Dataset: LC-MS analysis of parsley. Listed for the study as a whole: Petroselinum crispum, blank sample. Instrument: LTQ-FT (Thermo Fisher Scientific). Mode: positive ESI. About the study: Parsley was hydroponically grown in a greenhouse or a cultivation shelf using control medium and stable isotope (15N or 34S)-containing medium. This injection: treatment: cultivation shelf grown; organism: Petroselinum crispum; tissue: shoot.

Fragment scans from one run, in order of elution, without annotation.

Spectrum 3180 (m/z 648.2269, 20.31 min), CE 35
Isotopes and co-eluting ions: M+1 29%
ProductMz,rel_int
338.368,47
385.191,36
425.988,39
434.664,28
440.076,100
448.447,28
455.120,25
456.258,43
457.271,30
478.011,27
486.133,41
495.236,24
516.224,76
517.464,25
531.296,35
553.380,39
629.797,34
630.478,27

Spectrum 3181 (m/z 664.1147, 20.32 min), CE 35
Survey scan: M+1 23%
ProductMz,rel_int
232.053,5
428.082,4
524.087,92
542.078,100

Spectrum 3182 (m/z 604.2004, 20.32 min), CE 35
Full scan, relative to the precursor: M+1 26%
ProductMz,rel_int
226.084,18
280.252,38
357.322,21
375.297,17
377.336,26
412.243,33
454.334,24
472.334,55
489.519,27
505.398,16
506.351,22
524.418,21
539.954,23
567.781,43
585.347,18
586.344,100
595.102,17
596.179,44

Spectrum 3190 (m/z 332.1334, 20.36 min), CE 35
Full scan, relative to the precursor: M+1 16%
ProductMz,rel_int
108.045,2
152.070,6
170.098,8
314.138,100

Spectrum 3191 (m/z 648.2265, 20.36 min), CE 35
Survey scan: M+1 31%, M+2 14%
ProductMz,rel_int
260.148,20
305.206,25
305.950,9
332.917,20
350.964,96
399.474,17
437.282,14
439.086,34
440.259,100
454.946,37
456.028,22
486.086,10
502.674,16
516.303,32
560.367,9
585.292,8
629.307,9
630.641,25

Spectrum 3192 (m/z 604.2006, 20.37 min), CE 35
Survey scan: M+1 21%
ProductMz,rel_int
238.283,25
248.027,23
298.860,26
312.259,9
375.072,11
377.197,19
396.132,30
399.285,6
402.255,29
410.039,37
412.175,22
442.058,20
471.946,28
506.367,19
524.179,9
560.674,25
586.272,100
587.625,25

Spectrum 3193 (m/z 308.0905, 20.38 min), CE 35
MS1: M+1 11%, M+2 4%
ProductMz,rel_int
143.973,3
161.966,25
162.945,11
178.982,100
179.983,48
233.033,14
234.031,13
290.132,3
291.164,7

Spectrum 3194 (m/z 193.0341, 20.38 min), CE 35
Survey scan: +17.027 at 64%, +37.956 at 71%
ProductMz,rel_int
146.934,23
157.021,6
164.808,6
174.882,100

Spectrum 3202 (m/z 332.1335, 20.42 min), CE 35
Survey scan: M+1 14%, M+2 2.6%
ProductMz,rel_int
107.987,3
152.010,7
170.090,8
314.143,100

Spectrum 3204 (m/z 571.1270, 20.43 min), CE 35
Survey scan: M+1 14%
ProductMz,rel_int
229.208,4
289.072,3
362.035,12
362.920,8
379.322,71
396.171,3
396.836,5
409.044,5
421.978,2
424.081,3
437.055,4
438.482,3
446.830,3
491.016,3
534.999,7
552.125,11
553.205,100
565.783,3

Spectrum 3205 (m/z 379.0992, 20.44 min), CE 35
ProductMz,rel_int
180.884,16
231.073,6
247.128,17
250.232,15
271.018,15
276.858,19
289.011,11
290.075,20
317.230,19
319.099,17
333.145,20
334.161,12
334.983,8
335.815,6
343.141,10
349.093,5
360.053,23
361.153,100

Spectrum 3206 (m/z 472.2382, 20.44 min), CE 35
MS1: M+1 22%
ProductMz,rel_int
132.003,6
174.225,14
221.041,6
238.033,7
258.058,10
258.839,10
264.147,100
274.147,8
295.078,37
323.998,11
343.071,6
368.045,35
395.303,6
408.010,7
425.935,56
436.346,14
453.237,14
454.271,39
